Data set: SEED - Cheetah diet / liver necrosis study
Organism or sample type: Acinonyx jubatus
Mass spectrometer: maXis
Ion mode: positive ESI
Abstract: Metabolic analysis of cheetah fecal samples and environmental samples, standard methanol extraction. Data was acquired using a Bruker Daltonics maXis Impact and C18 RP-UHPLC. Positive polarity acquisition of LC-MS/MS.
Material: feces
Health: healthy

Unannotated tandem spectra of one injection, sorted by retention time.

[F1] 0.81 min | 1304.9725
701.960,1.000;703.960,0.454;1304.977,0.224;683.952,0.221;711.955,0.200;685.963,0.181;713.964,0.120;702.971,0.109;684.956,0.067;681.957,0.050;686.951,0.050;704.961,0.049

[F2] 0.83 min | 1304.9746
701.962,1.000;703.957,0.290;1304.977,0.221;711.952,0.167;713.955,0.159;683.944,0.157;702.970,0.131;704.958,0.083;685.950,0.043

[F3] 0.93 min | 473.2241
223.072,1.000;195.078,0.610;224.073,0.200;116.071,0.150;294.143,0.096;322.142,0.083;213.086,0.063;122.058,0.046;167.082,0.039;179.083,0.037;196.079,0.036

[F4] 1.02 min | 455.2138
195.076,1.000;223.072,0.888;196.078,0.107;294.144,0.106;224.075,0.095;132.067,0.090;232.145,0.073;200.111,0.068;161.073,0.061;116.073,0.055;149.069,0.048;179.083,0.043;322.140,0.043

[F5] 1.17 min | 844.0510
223.029,1.000;225.028,0.537;241.039,0.204;224.033,0.142;243.037,0.082;221.017,0.072;239.022,0.058;226.029,0.034;130.065,0.028;159.092,0.025

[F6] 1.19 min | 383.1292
223.029,1.000;225.027,0.379;221.014,0.370;241.038,0.221;239.024,0.173;224.032,0.134;159.092,0.076;243.038,0.059;222.015,0.053;130.067,0.028;226.028,0.022;240.029,0.022

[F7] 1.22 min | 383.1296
223.029,1.000;225.027,0.395;221.014,0.346;239.025,0.191;241.037,0.178;224.031,0.103;159.091,0.078;243.037,0.071;222.015,0.057;226.030,0.025;242.040,0.021

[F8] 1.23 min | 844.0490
223.029,1.000;225.028,0.487;241.038,0.189;221.013,0.111;224.029,0.089;243.039,0.072;226.034,0.037;242.043,0.033;239.026,0.029

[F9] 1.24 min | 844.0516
223.029,1.000;225.027,0.390;241.039,0.162;243.037,0.114;224.033,0.114;239.023,0.076;226.029,0.069;221.013,0.063;244.036,0.022;242.043,0.022

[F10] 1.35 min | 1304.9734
701.961,1.000;703.957,0.402;1304.972,0.219;711.959,0.168;683.953,0.153;702.960,0.153;685.948,0.130;713.953,0.094;704.959,0.055;712.959,0.047;684.952,0.042;681.957,0.029;714.943,0.022

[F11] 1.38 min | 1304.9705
701.961,1.000;703.963,0.398;683.954,0.250;1304.971,0.189;711.958,0.152;685.949,0.146;702.959,0.112;713.953,0.089;704.958,0.077;712.952,0.040;684.955,0.036

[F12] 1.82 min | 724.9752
701.960,1.000;703.961,0.407;711.952,0.250;683.949,0.187;685.950,0.158;702.968,0.103;713.946,0.087;704.952,0.072;681.962,0.068;602.033,0.066;684.944,0.058;622.037,0.057;712.967,0.053;637.948,0.047

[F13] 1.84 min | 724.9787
701.961,1.000;703.954,0.510;711.961,0.268;683.954,0.240;713.953,0.172;702.965,0.148;681.959,0.124;582.018,0.119;685.957,0.094;704.978,0.059;724.977,0.058;602.025,0.056;663.946,0.053;665.947,0.042;682.977,0.041

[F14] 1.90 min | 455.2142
223.072,1.000;195.077,0.674;116.072,0.169;224.076,0.141;294.143,0.101;322.140,0.092;196.080,0.079;167.083,0.041;295.147,0.029;276.129,0.028;122.062,0.027;232.142,0.027;149.074,0.027;323.143,0.024;235.873,0.024;166.051,0.021;121.090,0.021;225.076,0.021

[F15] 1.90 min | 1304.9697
701.961,1.000;703.961,0.443;683.953,0.252;1304.974,0.224;711.957,0.219;702.969,0.147;685.947,0.126;713.956,0.088;704.958,0.051;684.958,0.049;712.951,0.041;602.031,0.021

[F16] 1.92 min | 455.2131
223.071,1.000;195.077,0.691;196.081,0.143;224.073,0.119;294.145,0.116;116.071,0.104;322.139,0.046;232.143,0.040;167.087,0.025;122.056,0.024;138.055,0.024;215.141,0.023;276.137,0.023

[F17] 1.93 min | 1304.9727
701.962,1.000;703.960,0.485;683.954,0.251;1304.966,0.242;711.956,0.180;702.965,0.135;685.955,0.082;713.959,0.073;704.966,0.066;684.961,0.047;681.955,0.027;712.983,0.022

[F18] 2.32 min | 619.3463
540.005,1.000;477.989,0.356;558.017,0.345;393.972,0.256;455.986,0.176;475.993,0.170;415.972,0.142;413.978,0.121;331.954,0.093;351.961,0.079;541.008,0.072;289.944,0.064;457.983,0.056;387.205,0.051;290.927,0.050;329.956,0.044;291.939,0.042;411.985,0.041;395.965,0.040;458.275,0.035;269.937,0.033;125.992,0.032;287.945,0.030;391.974,0.030;352.944,0.029;309.952,0.029;247.931,0.029;478.990,0.029;373.963,0.027;333.947,0.027;495.996,0.025;602.021,0.025;292.922,0.024;353.958,0.023;245.939,0.022;274.929,0.022

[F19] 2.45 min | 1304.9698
701.959,1.000;703.961,0.389;683.954,0.337;1304.969,0.280;711.957,0.253;702.967,0.135;704.959,0.105;685.955,0.097;713.960,0.071;684.947,0.071

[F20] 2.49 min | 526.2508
294.109,1.000;365.183,0.381;266.114,0.350;237.087,0.155;393.177,0.140;295.109,0.114;116.071,0.101;347.173,0.097;366.183,0.096;120.045,0.085;177.064,0.076;284.124,0.075;508.246,0.050;381.247,0.046;394.183,0.046;248.103,0.043;136.075,0.040;267.114,0.037;186.124,0.036;173.093,0.032;72.078,0.032;172.073,0.029;296.115,0.029;367.183,0.028;117.077,0.027

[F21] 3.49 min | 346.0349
323.020,1.000;325.018,0.452;280.015,0.296;333.016,0.248;335.015,0.161;252.018,0.148;290.009,0.132;324.023,0.123;282.012,0.120;254.020,0.095;305.013,0.093;172.088,0.088;234.009,0.069;292.006,0.043;334.016,0.042;281.019,0.039;326.019,0.039;307.011,0.037;262.011,0.031;245.024,0.022;253.022,0.020

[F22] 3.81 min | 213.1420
129.048,1.000;111.038,0.649;145.043,0.364;113.017,0.263;95.007,0.259;127.034,0.190;213.143,0.169;195.132,0.161;112.037,0.102;131.029,0.100;131.931,0.086;179.101,0.085;100.021,0.065;90.902,0.056;197.109,0.056;149.940,0.054;96.012,0.049;84.961,0.049;177.083,0.047;151.063,0.038;130.048,0.038;69.043,0.036;92.900,0.034;167.065,0.033;91.053,0.032;119.030,0.028;77.005,0.027;196.130,0.027;118.033,0.026;152.072,0.026;105.071,0.023;148.022,0.023;197.135,0.022

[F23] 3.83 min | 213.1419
129.048,1.000;111.038,0.664;145.044,0.344;113.018,0.304;213.142,0.181;95.007,0.172;195.130,0.156;127.032,0.127;179.100,0.105;131.930,0.078;90.905,0.073;131.027,0.067;130.049,0.055;100.022,0.049;84.960,0.043;112.039,0.041;177.083,0.032;197.115,0.030;77.008,0.028;131.050,0.027;151.937,0.026;180.103,0.026;69.046,0.025;146.044,0.024;96.007,0.024;195.098,0.023;146.028,0.023

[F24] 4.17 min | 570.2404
570.239,1.000;568.228,0.146;552.229,0.108;550.190,0.078;532.175,0.069;533.185,0.060;377.280,0.045;241.999,0.042;229.154,0.042;568.186,0.042;496.333,0.040;189.129,0.038

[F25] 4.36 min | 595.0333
595.033,1.000;361.001,0.357;464.282,0.185;342.990,0.181;356.970,0.094;271.060,0.077;593.035,0.072;362.003,0.070;352.983,0.053;465.288,0.033;534.203,0.032;324.982,0.032;339.269,0.027;552.210,0.024;554.247,0.023;363.006,0.022;343.992,0.020;359.001,0.018;340.991,0.018;516.189,0.016;357.977,0.015;482.296,0.015;535.200,0.015;518.204,0.014;344.991,0.014;592.348,0.013;272.061,0.012;126.023,0.012;361.958,0.012;354.982,0.011;553.225,0.011;536.235,0.010;343.164,0.010;359.975,0.010;342.167,0.010

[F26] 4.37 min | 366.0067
361.001,1.000;342.990,0.551;356.969,0.303;362.005,0.137;324.981,0.124;352.989,0.090;343.992,0.071;359.009,0.036;325.982,0.035;344.997,0.031;353.985,0.031;360.008,0.030;354.966,0.028;345.029,0.026;363.006,0.026;340.992,0.026;350.991,0.022;119.085,0.022;357.980,0.022;205.012,0.020

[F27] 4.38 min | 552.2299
552.230,1.000;534.221,0.027;271.058,0.018;536.229,0.012;536.261,0.012;462.204,0.011;411.245,0.010;175.112,0.010;136.076,0.010;342.992,0.010;535.212,0.010;481.254,0.009;516.195,0.009;115.960,0.008;446.218,0.008;534.344,0.008

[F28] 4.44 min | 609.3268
180.102,1.000;303.170,0.497;534.196,0.168;570.221,0.125;181.106,0.113;304.173,0.104;516.188,0.101;552.209,0.088;484.246,0.081;124.077,0.057;609.334,0.057;554.248,0.055;317.152,0.046;572.259,0.043;517.191,0.041;535.203,0.039;532.197,0.037;553.209,0.036;588.233,0.035;182.082,0.029;572.219,0.029;525.185,0.026;555.250,0.024;445.233,0.021;301.153,0.021

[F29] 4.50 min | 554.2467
554.247,1.000;536.230,0.121;500.214,0.055;551.356,0.049;518.230,0.040;552.232,0.038;537.236,0.032;229.154,0.031;445.220,0.030

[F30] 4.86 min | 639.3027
353.248,1.000;443.189,0.725;371.261,0.576;335.238,0.462;354.253,0.416;429.165,0.285;461.199,0.272;425.177,0.257;389.268,0.249;271.168,0.242;444.188,0.235;301.152,0.187;451.181,0.182;317.225,0.163;336.243,0.156;431.188,0.155;372.263,0.143;516.238,0.133;245.151,0.124;426.182,0.122;432.187,0.120;253.158,0.114;297.183,0.106;427.187,0.096;639.308,0.091;459.171,0.086;329.147,0.078;355.257,0.073;159.114,0.064;498.224,0.064;423.182,0.063;390.275,0.062;302.158,0.058;209.131,0.058;584.219,0.058;445.188,0.056

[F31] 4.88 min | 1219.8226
389.269,1.000;353.248,0.807;371.258,0.427;407.279,0.249;390.272,0.246;813.549,0.237;354.251,0.187;335.237,0.131;814.555,0.123;372.263,0.100;408.283,0.056;795.540,0.053;391.276,0.045;815.560,0.041;336.241,0.039;271.171,0.034;355.254,0.033;245.154,0.032;317.227,0.020

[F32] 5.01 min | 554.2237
518.200,1.000;502.300,0.574;519.203,0.399;377.288,0.222;536.213,0.186;520.204,0.180;503.304,0.176;516.199,0.150;457.332,0.090;538.245,0.089;126.024,0.086;227.184,0.076;475.340,0.071;159.118,0.070;267.208,0.068;213.166,0.067;253.196,0.064;500.276,0.063;517.193,0.063;241.195,0.061;518.298,0.061;255.215,0.058;433.183,0.057;145.097,0.056;483.265,0.054;464.274,0.053;251.180,0.051;502.225,0.051;209.132,0.051;503.176,0.050;123.077,0.047

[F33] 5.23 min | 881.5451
355.265,1.000;373.273,0.748;357.278,0.742;356.265,0.314;374.278,0.229;358.283,0.152;375.287,0.060;339.264,0.049;337.253,0.039;703.956,0.037;391.285,0.035;245.154,0.029;322.260,0.027;397.274,0.027;768.004,0.025;802.608,0.022;359.289,0.021;752.985,0.021;213.165,0.021;783.568,0.021;215.179,0.020;338.251,0.020

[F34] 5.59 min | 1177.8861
357.280,1.000;358.281,0.261;375.287,0.192;391.285,0.084;376.294,0.078;373.271,0.044;339.271,0.027;839.531,0.026;359.284,0.026;411.200,0.023;340.275,0.023;243.207,0.022;762.831,0.022;823.369,0.021

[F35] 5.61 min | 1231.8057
839.513,1.000;840.516,0.526;841.517,0.195;411.200,0.097;821.502,0.097;838.513,0.087;837.516,0.081;842.520,0.056;429.210,0.055;822.506,0.054;803.492,0.038;412.202,0.026

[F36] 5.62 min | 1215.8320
823.540,1.000;824.543,0.499;825.546,0.144;821.524,0.066;822.525,0.040;826.550,0.028;820.514,0.021

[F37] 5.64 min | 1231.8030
843.476,1.000;837.488,0.742;844.479,0.580;836.485,0.543;845.474,0.454;838.489,0.416;835.483,0.328;846.477,0.247;839.484,0.232;453.208,0.222;842.478,0.198;847.474,0.182;840.484,0.135;391.287,0.126;455.206,0.087;373.273,0.085;841.483,0.073;454.209,0.073;355.261,0.053;645.341,0.051;646.342,0.048;644.340,0.046;374.278,0.035;392.292,0.032;848.481,0.032;452.200,0.028;644.838,0.027;645.841,0.027;825.529,0.026;455.253,0.023

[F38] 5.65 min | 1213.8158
819.510,1.000;820.513,0.962;821.516,0.297;825.524,0.104;429.242,0.104;435.251,0.072;822.519,0.064;826.528,0.053;823.509,0.049;1210.791,0.048;430.243,0.045;838.525,0.044;837.523,0.043;1211.791,0.029;436.250,0.026;632.362,0.025;805.520,0.023;631.860,0.023;632.858,0.023;824.507,0.022

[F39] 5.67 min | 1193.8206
413.267,1.000;414.271,0.263;803.542,0.133;804.546,0.075;415.274,0.038;431.278,0.033;605.398,0.024;805.547,0.023

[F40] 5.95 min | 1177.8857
357.280,1.000;358.283,0.273;375.290,0.218;785.593,0.206;786.596,0.113;376.293,0.061;339.269,0.055;359.286,0.037;767.583,0.035;787.599,0.032;393.300,0.029;768.587,0.020
